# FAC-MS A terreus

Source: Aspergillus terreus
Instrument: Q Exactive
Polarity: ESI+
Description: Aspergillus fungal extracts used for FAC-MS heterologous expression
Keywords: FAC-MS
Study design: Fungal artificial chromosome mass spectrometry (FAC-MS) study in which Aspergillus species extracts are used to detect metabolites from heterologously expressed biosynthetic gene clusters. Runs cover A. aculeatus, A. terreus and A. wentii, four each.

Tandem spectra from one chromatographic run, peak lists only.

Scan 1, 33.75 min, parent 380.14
ABUNDANT [40-100%]: [132.081; 380.139]
LESS ABUNDANT [10-40%]: [91.055; 249.066; 323.118]
LOW ABUNDANCE [0-10%]: [133.084; 324.121]

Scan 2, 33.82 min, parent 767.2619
ABUNDANT [40-100%]: [278.093]
LESS ABUNDANT [10-40%]: [366.124; 384.135]
LOW ABUNDANCE [0-10%]: [238.098; 249.066; 279.096; 323.118]

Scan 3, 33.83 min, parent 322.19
ABUNDANT [40-100%]: [304.155]
LESS ABUNDANT [10-40%]: [205.086; 260.129; 286.144; 305.158]
LOW ABUNDANCE [0-10%]: [157.050; 248.129; 260.165; 276.160]

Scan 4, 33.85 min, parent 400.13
ABUNDANT [40-100%]: [132.081; 133.084; 293.112; 324.121; 381.143]
LESS ABUNDANT [10-40%]: [91.055; 92.058; 146.060; 147.064; 261.066; 262.070; 292.108; 325.125; 382.146]

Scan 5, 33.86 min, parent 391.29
ABUNDANT [40-100%]: [149.024; 225.066]
LESS ABUNDANT [10-40%]: [226.070]
LOW ABUNDANCE [0-10%]: [71.086; 150.027; 225.102]

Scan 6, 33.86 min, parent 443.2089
ABUNDANT [40-100%]: [132.081; 292.108; 323.118; 380.140]
LESS ABUNDANT [10-40%]: [91.055; 146.060; 261.066; 381.143; 398.151]
LOW ABUNDANCE [0-10%]: [133.084; 161.071; 251.082; 293.112; 324.121]

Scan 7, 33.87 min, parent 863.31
ABUNDANT [40-100%]: [210.076]
LESS ABUNDANT [10-40%]: [225.066; 380.139]
LOW ABUNDANCE [0-10%]: [132.081; 292.108; 366.124]

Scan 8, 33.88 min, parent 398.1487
ABUNDANT [40-100%]: [132.081; 292.108; 323.118]
LESS ABUNDANT [10-40%]: [91.055; 146.060; 261.066; 380.140]
LOW ABUNDANCE [0-10%]: [107.050; 133.084; 161.071; 251.082; 293.112; 324.121; 381.143]

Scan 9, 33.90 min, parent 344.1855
ABUNDANT [40-100%]: [107.050; 173.096]
LESS ABUNDANT [10-40%]: [291.138]
LOW ABUNDANCE [0-10%]: [131.049; 174.100; 191.107; 249.091; 309.149]

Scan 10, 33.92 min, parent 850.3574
ABUNDANT [40-100%]: [210.077; 278.093; 366.124]
LESS ABUNDANT [10-40%]: [196.061; 225.066; 249.066; 323.118; 367.128; 384.135]
LOW ABUNDANCE [0-10%]: [211.080; 261.066; 279.096; 380.141]

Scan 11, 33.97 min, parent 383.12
ABUNDANT [40-100%]: [249.066; 278.092; 366.123]
LESS ABUNDANT [10-40%]: [261.066; 323.118]
LOW ABUNDANCE [0-10%]: [238.098; 250.098]

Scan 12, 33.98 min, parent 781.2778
ABUNDANT [40-100%]: [278.093; 366.124]
LESS ABUNDANT [10-40%]: [132.081; 249.066; 292.108; 323.118; 380.140; 384.135]
LOW ABUNDANCE [0-10%]: [91.055; 261.066; 279.096; 367.127; 398.151]

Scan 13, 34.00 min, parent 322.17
ABUNDANT [40-100%]: [304.155]
LESS ABUNDANT [10-40%]: [157.050; 205.086; 260.129; 286.144]
LOW ABUNDANCE [0-10%]: [222.113; 248.128; 260.165; 276.159; 305.158]

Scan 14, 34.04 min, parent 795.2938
ABUNDANT [40-100%]: [132.081; 292.108; 380.139]
LESS ABUNDANT [10-40%]: [91.055; 146.060; 323.118; 381.143; 398.150]
LOW ABUNDANCE [0-10%]: [161.071; 251.082; 261.066; 293.113]

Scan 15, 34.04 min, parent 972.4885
ABUNDANT [40-100%]: [366.124]
LESS ABUNDANT [10-40%]: [249.066; 278.093; 323.118; 384.135]
LOW ABUNDANCE [0-10%]: [261.066; 288.196; 367.127]

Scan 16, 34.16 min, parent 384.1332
ABUNDANT [40-100%]: [249.066; 366.123]
LESS ABUNDANT [10-40%]: [261.066; 278.093; 323.118; 367.127]
LOW ABUNDANCE [0-10%]: [250.070]

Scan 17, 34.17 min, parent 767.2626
ABUNDANT [40-100%]: [366.124]
LESS ABUNDANT [10-40%]: [249.066; 278.093; 323.118; 367.127; 384.135]
LOW ABUNDANCE [0-10%]: [261.066]

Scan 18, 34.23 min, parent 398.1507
ABUNDANT [40-100%]: [132.081; 292.108; 323.118; 380.139]
LESS ABUNDANT [10-40%]: [91.055; 105.034; 146.060; 261.066]
LOW ABUNDANCE [0-10%]: [133.084; 175.123; 251.082; 265.061; 324.121; 381.143]

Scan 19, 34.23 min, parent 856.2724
ABUNDANT [40-100%]: [366.124]
LESS ABUNDANT [10-40%]: [249.066; 278.093; 323.118; 367.127; 384.135]
LOW ABUNDANCE [0-10%]: [210.076; 261.066]

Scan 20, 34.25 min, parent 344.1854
ABUNDANT [40-100%]: [107.050; 173.096; 191.107]
LESS ABUNDANT [10-40%]: [291.138; 309.149]
LOW ABUNDANCE [0-10%]: [192.110; 255.102]

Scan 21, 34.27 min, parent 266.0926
ABUNDANT [40-100%]: [249.066; 266.093]
LESS ABUNDANT [10-40%]: [225.066]
LOW ABUNDANCE [0-10%]: [250.070]

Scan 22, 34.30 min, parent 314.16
ABUNDANT [40-100%]: [91.055; 149.024]
LESS ABUNDANT [10-40%]: [92.058]
LOW ABUNDANCE [0-10%]: [150.027]

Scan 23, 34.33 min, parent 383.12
ABUNDANT [40-100%]: [249.066; 366.123]
LESS ABUNDANT [10-40%]: [261.066; 278.092; 323.118]

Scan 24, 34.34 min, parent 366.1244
ABUNDANT [40-100%]: [249.066; 366.124]
LESS ABUNDANT [10-40%]: [323.118]
LOW ABUNDANCE [0-10%]: [248.082; 250.070]

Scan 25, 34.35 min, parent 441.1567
ABUNDANT [40-100%]: [105.034; 148.076; 249.066]
LESS ABUNDANT [10-40%]: [149.060; 166.086]
LOW ABUNDANCE [0-10%]: [173.096; 233.071; 250.069; 266.092; 276.077; 302.092; 317.117; 319.119]

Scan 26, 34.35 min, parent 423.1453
ABUNDANT [40-100%]: [173.096; 317.117]
LESS ABUNDANT [10-40%]: [105.034; 166.050; 175.087; 203.034; 225.066; 249.066; 287.071; 329.117; 335.128; 345.112; 405.135; 423.143]

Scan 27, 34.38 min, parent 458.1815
ABUNDANT [40-100%]: [173.096; 317.117; 329.117; 345.112]
LESS ABUNDANT [10-40%]: [203.034; 287.071; 301.122; 335.128; 346.116; 355.096; 363.123; 373.108; 391.118]
LOW ABUNDANCE [0-10%]: [330.121]

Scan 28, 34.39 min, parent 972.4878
ABUNDANT [40-100%]: [366.123]
LESS ABUNDANT [10-40%]: [249.066; 278.093; 323.118; 384.135]
LOW ABUNDANCE [0-10%]: [261.066; 288.196; 367.127]

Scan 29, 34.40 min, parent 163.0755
ABUNDANT [40-100%]: [105.034; 163.076]
LESS ABUNDANT [10-40%]: [89.060]
LOW ABUNDANCE [0-10%]: [57.071; 83.086; 106.037; 107.071; 145.065]

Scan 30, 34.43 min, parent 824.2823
ABUNDANT [40-100%]: [366.123]
LESS ABUNDANT [10-40%]: [249.066; 278.093; 323.118; 384.135]
LOW ABUNDANCE [0-10%]: [261.066; 367.127]

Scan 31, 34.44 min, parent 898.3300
ABUNDANT [40-100%]: [173.096; 329.117; 345.112; 391.118]
LESS ABUNDANT [10-40%]: [203.034; 317.117; 335.128; 363.123; 373.107; 423.145]
LOW ABUNDANCE [0-10%]: [330.120; 346.116; 361.143; 392.121]

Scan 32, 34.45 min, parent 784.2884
ABUNDANT [40-100%]: [366.124]
LESS ABUNDANT [10-40%]: [249.066; 278.093; 323.117; 367.126; 384.134]
LOW ABUNDANCE [0-10%]: [107.050; 173.096; 191.107; 261.066; 329.117; 345.112; 391.118]

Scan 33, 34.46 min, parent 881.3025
ABUNDANT [40-100%]: [173.096; 317.117; 329.117; 345.112]
LESS ABUNDANT [10-40%]: [203.034; 287.071; 301.123; 335.128; 355.096; 363.123; 373.107; 391.118]
LOW ABUNDANCE [0-10%]: [330.121; 346.115]

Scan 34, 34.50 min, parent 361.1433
ABUNDANT [40-100%]: [329.117]
LESS ABUNDANT [10-40%]: [287.070; 330.120]
LOW ABUNDANCE [0-10%]: [259.075; 301.122; 302.130; 311.107]

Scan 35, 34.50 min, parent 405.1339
ABUNDANT [40-100%]: [329.117; 373.107]
LESS ABUNDANT [10-40%]: [287.070; 301.123; 311.107; 330.120; 355.096; 387.123]
LOW ABUNDANCE [0-10%]: [259.075; 273.127; 283.112; 287.107; 302.129; 374.110]

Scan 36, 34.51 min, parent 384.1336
ABUNDANT [40-100%]: [249.066; 366.123]
LESS ABUNDANT [10-40%]: [261.066; 278.092; 323.118; 367.127]
LOW ABUNDANCE [0-10%]: [250.069; 384.134]

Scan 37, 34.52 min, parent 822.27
ABUNDANT [40-100%]: [105.034; 249.066; 382.118]
LESS ABUNDANT [10-40%]: [134.060; 383.122]
LOW ABUNDANCE [0-10%]: [338.129; 364.108]

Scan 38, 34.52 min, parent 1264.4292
ABUNDANT [40-100%]: [366.122]
LESS ABUNDANT [10-40%]: [249.066; 278.093; 323.118; 367.127; 382.119; 384.134]
LOW ABUNDANCE [0-10%]: [105.034; 261.066; 383.122]

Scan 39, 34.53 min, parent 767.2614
ABUNDANT [40-100%]: [366.123]
LESS ABUNDANT [10-40%]: [249.066; 278.093; 323.118; 367.127; 384.134]
LOW ABUNDANCE [0-10%]: [250.069; 261.066; 279.096; 385.138]

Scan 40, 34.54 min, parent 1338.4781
ABUNDANT [40-100%]: [173.096; 329.117; 345.111; 391.118; 423.145]
LESS ABUNDANT [10-40%]: [203.034; 317.117; 335.127; 361.143; 363.122; 373.107; 392.121]
LOW ABUNDANCE [0-10%]: [330.120; 355.096]

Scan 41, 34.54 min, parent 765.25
ABUNDANT [40-100%]: [366.123]
LESS ABUNDANT [10-40%]: [105.034; 249.066; 278.092; 323.118; 382.119; 384.134]
LOW ABUNDANCE [0-10%]: [261.066; 367.127; 383.122]

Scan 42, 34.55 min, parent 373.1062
ABUNDANT [40-100%]: [235.087; 355.096; 373.107]
LESS ABUNDANT [10-40%]: [236.090; 259.075; 287.070; 301.122; 317.117; 327.102; 329.117; 345.112; 356.099]
LOW ABUNDANCE [0-10%]: [273.128; 313.049]

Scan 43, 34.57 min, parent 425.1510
ABUNDANT [40-100%]: [173.096; 174.099; 318.120; 330.120]
LESS ABUNDANT [10-40%]: [203.034; 204.037; 288.074; 302.126; 317.117; 319.123; 331.123; 336.130; 346.115]
LOW ABUNDANCE [0-10%]: [290.126]

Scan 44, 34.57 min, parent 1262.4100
ABUNDANT [40-100%]: [382.117]
LESS ABUNDANT [10-40%]: [105.034; 249.066; 383.122]
LOW ABUNDANCE [0-10%]: [134.060; 364.108]

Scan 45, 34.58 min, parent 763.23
ABUNDANT [40-100%]: [105.034; 249.066; 382.118]
LESS ABUNDANT [10-40%]: [134.060; 383.122]
LOW ABUNDANCE [0-10%]: [338.128; 364.108]

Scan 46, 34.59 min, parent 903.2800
ABUNDANT [40-100%]: [463.137]
LESS ABUNDANT [10-40%]: [330.120; 331.124; 376.129; 404.124; 419.148; 464.140]
LOW ABUNDANCE [0-10%]: [173.096; 329.117; 332.141; 346.116; 347.118; 392.121; 393.124]

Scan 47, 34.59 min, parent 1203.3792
ABUNDANT [40-100%]: [382.117]
LESS ABUNDANT [10-40%]: [105.034; 249.066; 383.122]
LOW ABUNDANCE [0-10%]: [134.060; 364.108]

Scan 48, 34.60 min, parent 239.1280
ABUNDANT [40-100%]: [59.050; 105.034; 163.075]
LOW ABUNDANCE [0-10%]: [164.079]

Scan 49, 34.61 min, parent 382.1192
ABUNDANT [40-100%]: [105.034; 134.060; 249.066]
LESS ABUNDANT [10-40%]: [382.119]
LOW ABUNDANCE [0-10%]: [250.070; 338.129; 364.108]

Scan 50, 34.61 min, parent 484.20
ABUNDANT [40-100%]: [225.066; 226.070]
LESS ABUNDANT [10-40%]: [227.075]
LOW ABUNDANCE [0-10%]: [173.096; 191.107; 228.076]

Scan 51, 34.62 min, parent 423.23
ABUNDANT [40-100%]: [173.096; 317.117; 329.117]
LESS ABUNDANT [10-40%]: [203.034; 287.071; 318.121; 345.112]
LOW ABUNDANCE [0-10%]: [121.029; 174.100; 259.076; 289.123; 301.123; 330.120; 335.128]

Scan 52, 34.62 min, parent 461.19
ABUNDANT [40-100%]: [173.096; 174.100; 319.123; 331.123; 347.118]
LESS ABUNDANT [10-40%]: [175.103; 317.117; 318.121; 329.117; 330.120; 337.134; 345.112; 346.115; 393.124]

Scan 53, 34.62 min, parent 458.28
ABUNDANT [40-100%]: [173.096; 317.117; 329.117; 345.112]
LESS ABUNDANT [10-40%]: [203.034; 287.070; 318.121; 330.120; 335.127; 346.115; 355.096; 363.122; 373.107; 391.118]

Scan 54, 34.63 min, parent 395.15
ABUNDANT [40-100%]: [137.060; 317.117]
LESS ABUNDANT [10-40%]: [173.096; 289.123; 345.112]
LOW ABUNDANCE [0-10%]: [97.065; 121.029; 191.107; 275.070; 318.121; 320.128; 335.128]

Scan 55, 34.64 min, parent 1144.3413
ABUNDANT [40-100%]: [382.117]
LESS ABUNDANT [10-40%]: [105.034; 249.066]
LOW ABUNDANCE [0-10%]: [134.060; 364.108; 383.122]

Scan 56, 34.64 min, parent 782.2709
ABUNDANT [40-100%]: [105.034; 249.066; 382.119]
LESS ABUNDANT [10-40%]: [134.060; 191.107; 383.122]
LOW ABUNDANCE [0-10%]: [173.096; 338.129; 364.108]

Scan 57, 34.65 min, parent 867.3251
ABUNDANT [40-100%]: [382.119]
LESS ABUNDANT [10-40%]: [105.034; 249.066; 383.122]

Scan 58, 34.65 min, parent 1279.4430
ABUNDANT [40-100%]: [382.117]
LESS ABUNDANT [10-40%]: [105.034; 249.066; 383.122]
LOW ABUNDANCE [0-10%]: [329.117; 345.111; 391.117]

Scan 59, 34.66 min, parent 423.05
ABUNDANT [40-100%]: [173.096; 317.117]
LESS ABUNDANT [10-40%]: [203.034; 287.070; 318.121; 329.117; 335.127; 345.112]
LOW ABUNDANCE [0-10%]: [121.029; 259.075; 289.122; 301.122; 355.096; 373.107]

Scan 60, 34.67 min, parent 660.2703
ABUNDANT [40-100%]: [105.034; 249.066; 382.119]
LESS ABUNDANT [10-40%]: [134.060; 383.122]
LOW ABUNDANCE [0-10%]: [106.037; 149.024; 250.069; 338.128; 364.108]
